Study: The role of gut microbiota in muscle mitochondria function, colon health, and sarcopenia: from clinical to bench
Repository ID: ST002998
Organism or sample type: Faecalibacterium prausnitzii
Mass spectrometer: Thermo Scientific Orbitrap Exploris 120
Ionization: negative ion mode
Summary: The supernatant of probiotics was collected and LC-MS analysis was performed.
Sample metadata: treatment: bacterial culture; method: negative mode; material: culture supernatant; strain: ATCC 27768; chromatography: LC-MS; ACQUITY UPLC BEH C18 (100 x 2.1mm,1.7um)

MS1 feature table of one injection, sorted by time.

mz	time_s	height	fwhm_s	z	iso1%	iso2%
601.1	268	1.7e6	3	1	14	-
473.1	268	7.2e5	3	1	14	-
341.1	268	5.2e5	3	-	-	-
567.2	268	5.0e5	3	-	-	-
601.8	268	3.1e5	3	-	-	-
647.8	268	3.0e5	3	-	-	-
524.7	268	2.8e5	3	-	-	-
699.0	268	2.6e5	3	-	-	-
357.1	268	2.6e5	3	-	-	-
393.2	268	2.4e5	3	-	-	-
519.7	268	2.1e5	3	-	-	-
489.2	268	1.9e5	5	-	-	-
386.1	268	1.9e5	3	-	-	-
264.1	268	1.8e5	5	-	-	-
647.2	268	1.8e5	3	-	-	-
580.2	268	1.6e5	3	-	-	-
648.3	268	1.5e5	4	-	-	-
575.7	268	1.5e5	3	-	-	-
737.3	268	1.3e5	4	-	-	-
252.6	269	2.4e6	3	-	-	-
275.1	269	2.4e5	5	-	-	-
567.7	269	2.4e5	3	-	-	-
436.2	269	2.1e5	4	1	32	-
497.1	269	2.0e5	3	-	-	-
706.2	269	1.8e5	3	-	-	-
615.2	269	1.7e5	3	-	-	-
635.2	269	1.6e5	4	-	-	-
442.7	269	1.5e5	6	-	-	-
497.6	269	1.4e5	4	-	-	-
313.2	269	1.2e5	3	-	-	-
357.0	269	1.9e6	3	-	-	-
253.1	269	6.1e5	3	-	-	-
442.2	269	4.7e5	4	-	-	-
519.1	269	4.6e5	3	1	34	-
203.1	269	4.0e5	3	-	-	-
435.1	269	3.3e5	3	-	-	-
652.2	269	2.7e5	4	-	-	-
597.8	269	2.6e5	2	-	-	-
517.2	269	2.3e5	5	-	-	-
577.2	269	1.9e5	3	-	-	-
885.4	269	1.7e5	2	-	-	-
916.4	269	1.4e5	3	-	-	-
333.5	270	5.6e5	3	-	-	-
668.1	270	3.3e5	3	-	-	-
403.2	270	3.2e5	4	-	-	-
315.0	270	2.8e5	3	-	-	-
509.2	270	2.7e5	4	-	-	-
331.2	270	2.5e5	3	-	-	-
467.7	270	2.4e5	3	-	-	-
455.2	270	1.8e5	3	-	-	-
325.6	270	1.8e5	4	-	-	-
520.7	270	1.7e5	4	-	-	-
697.8	270	1.3e5	3	-	-	-
372.6	270	1.2e5	4	-	-	-
455.7	270	1.1e5	3	1	31	-
336.6	271	2.5e6	3	-	-	-
771.2	271	1.9e6	3	1	30	8
467.2	271	6.4e5	3	-	-	-
412.1	271	5.3e5	3	-	-	-
616.3	271	4.9e5	3	-	-	-
726.4	271	3.9e5	2	1	21	-
602.2	271	3.6e5	5	-	-	-
726.9	271	3.4e5	3	-	-	-
590.7	271	3.3e5	3	-	-	-
558.2	271	3.0e5	3	1	28	-
350.1	271	3.0e5	4	-	-	-
515.2	271	2.1e5	3	-	-	-
731.8	271	1.9e5	3	-	-	-
766.8	271	1.7e5	5	-	-	-
700.2	271	1.6e5	4	-	-	-
592.7	271	1.5e5	5	-	-	-
634.8	271	1.3e5	3	-	-	-
422.1	271	1.3e6	5	-	-	-
549.2	271	9.8e5	3	-	-	-
422.6	271	5.8e5	3	-	-	-
845.3	271	5.2e5	3	1	43	-
518.7	271	4.8e5	4	-	-	-
418.1	271	3.9e5	3	1	29	-
731.3	271	2.3e5	3	1	42	-
519.2	271	2.3e5	3	-	-	-
511.2	271	1.7e5	5	-	-	-
708.2	271	1.5e5	4	-	-	-
320.1	271	1.3e5	3	-	-	-
302.1	271	1.3e5	4	-	-	-
415.2	271	1.3e5	3	-	-	-
775.3	271	1.3e5	9	-	-	-
493.2	272	4.6e5	3	-	-	-
367.1	272	4.3e5	3	-	-	-
406.1	272	4.1e5	3	-	-	-
735.2	272	3.4e5	3	1	30	-
510.7	272	3.1e5	3	-	-	-
813.3	272	3.1e5	3	-	-	-
383.7	272	2.3e5	4	-	-	-
588.7	272	1.8e5	6	-	-	-
333.1	272	1.7e5	5	-	-	-
768.3	272	1.6e5	3	-	-	-
364.1	272	1.6e5	3	-	-	-
483.2	272	1.4e5	3	-	-	-
501.2	272	1.4e5	3	-	-	-
406.6	272	1.3e5	3	-	-	-
486.2	273	2.7e6	3	-	-	-
543.7	273	2.1e6	4	1	20	-
540.2	273	1.7e6	3	1	21	-
486.7	273	1.3e6	3	-	-	-
544.2	273	1.1e6	5	-	-	-
649.8	273	9.5e5	3	1	30	10
620.2	273	7.5e5	4	1	27	-
242.2	273	7.4e5	5	-	-	-
521.7	273	6.9e5	3	-	-	-
468.2	273	4.7e5	3	-	-	-
650.3	273	4.6e5	4	1	43	-
362.1	273	4.6e5	3	-	-	-
309.6	273	4.0e5	3	-	-	-
522.2	273	3.9e5	3	-	-	-
432.7	273	3.6e5	3	-	-	-
973.3	273	3.4e5	3	1	59	-
667.1	273	2.2e5	3	-	-	-
493.7	273	1.8e5	3	1	41	-
478.6	273	1.7e5	3	-	-	-
391.0	273	1.7e5	3	-	-	-
468.7	273	1.6e5	3	-	-	-
441.2	273	1.6e5	3	-	-	-
450.1	273	1.6e5	5	-	-	-
252.1	273	1.6e5	2	-	-	-
478.7	273	1.1e6	3	-	-	-
491.2	273	7.9e5	3	1	27	-
404.1	273	7.3e5	3	-	-	-
449.6	273	4.2e5	5	1	17	-
529.7	273	3.4e5	3	1	20	-
693.3	273	3.4e5	3	1	27	-
474.7	273	2.8e5	3	-	-	-
644.8	273	2.8e5	3	-	-	-
728.8	273	2.4e5	3	-	-	-
729.3	273	2.3e5	3	1	35	-
506.7	273	1.9e5	3	-	-	-
572.2	273	1.6e5	3	-	-	-
655.8	273	1.2e5	6	-	-	-
148.0	273	1.2e5	23	-	-	-
177.0	274	1.4e6	46	-	-	-
479.2	274	4.5e5	3	-	-	-
432.2	274	4.1e5	3	-	-	-
523.7	274	3.9e5	3	-	-	-
524.2	274	2.4e5	3	-	-	-
390.1	274	2.3e5	3	-	-	-
693.8	274	2.2e5	5	-	-	-
516.6	274	2.2e5	3	-	-	-
645.3	274	2.1e5	3	-	-	-
530.2	274	2.0e5	5	-	-	-
599.2	274	2.0e5	4	-	-	-
520.2	274	1.8e5	4	-	-	-
489.7	274	1.3e5	5	-	-	-
492.7	274	1.2e5	7	-	-	-
550.2	275	2.8e6	3	1	19	2
550.7	275	1.4e6	4	1	13	-
751.3	275	7.3e5	3	1	33	-
751.8	275	6.7e5	3	1	15	-
709.2	275	6.6e5	3	1	37	-
371.1	275	6.2e5	3	-	-	-
354.1	275	3.4e5	3	-	-	-
459.2	275	2.5e5	3	-	-	-
489.2	275	2.3e5	5	-	-	-
633.3	275	2.2e5	3	1	32	-
478.1	275	2.0e5	3	-	-	-
371.6	275	1.8e5	3	-	-	-
641.6	275	1.6e5	3	-	-	-
386.6	275	1.5e5	3	-	-	-
610.6	275	1.5e5	3	-	-	-
447.1	275	1.4e5	3	-	-	-
629.4	275	1.2e5	5	-	-	-
487.2	275	2.2e6	3	-	-	-
423.7	275	1.9e6	3	-	-	-
589.2	275	1.6e6	3	1	13	-
847.3	275	1.3e6	3	1	35	13
487.7	275	1.0e6	3	-	-	-
589.7	275	7.6e5	3	-	-	-
400.2	275	4.4e5	3	-	-	-
825.3	275	3.9e5	3	1	31	-
477.1	275	3.3e5	3	-	-	-
825.8	275	2.7e5	2	-	-	-
417.2	275	2.6e5	3	-	-	-
977.4	275	2.5e5	3	-	-	-
518.2	275	2.5e5	3	-	-	-
860.8	275	2.3e5	3	1	48	-
774.8	275	2.2e5	3	-	-	-
975.4	275	1.7e5	4	-	-	-
861.4	275	1.5e5	3	-	-	-
562.2	275	1.3e5	5	-	-	-
905.4	275	1.2e5	3	-	-	-
801.4	275	1.2e5	3	-	-	-
444.1	276	1.1e6	3	1	13	-
538.7	276	9.4e5	3	-	-	-
888.3	276	7.1e5	3	-	-	-
542.7	276	4.5e5	5	-	-	-
458.2	276	4.1e5	2	-	-	-
401.1	276	4.0e5	3	-	-	-
547.7	276	4.0e5	5	-	-	-
539.2	276	3.6e5	3	-	-	-
543.2	276	2.9e5	4	-	-	-
606.8	276	2.9e5	3	1	32	-
467.0	276	2.6e5	3	-	-	-
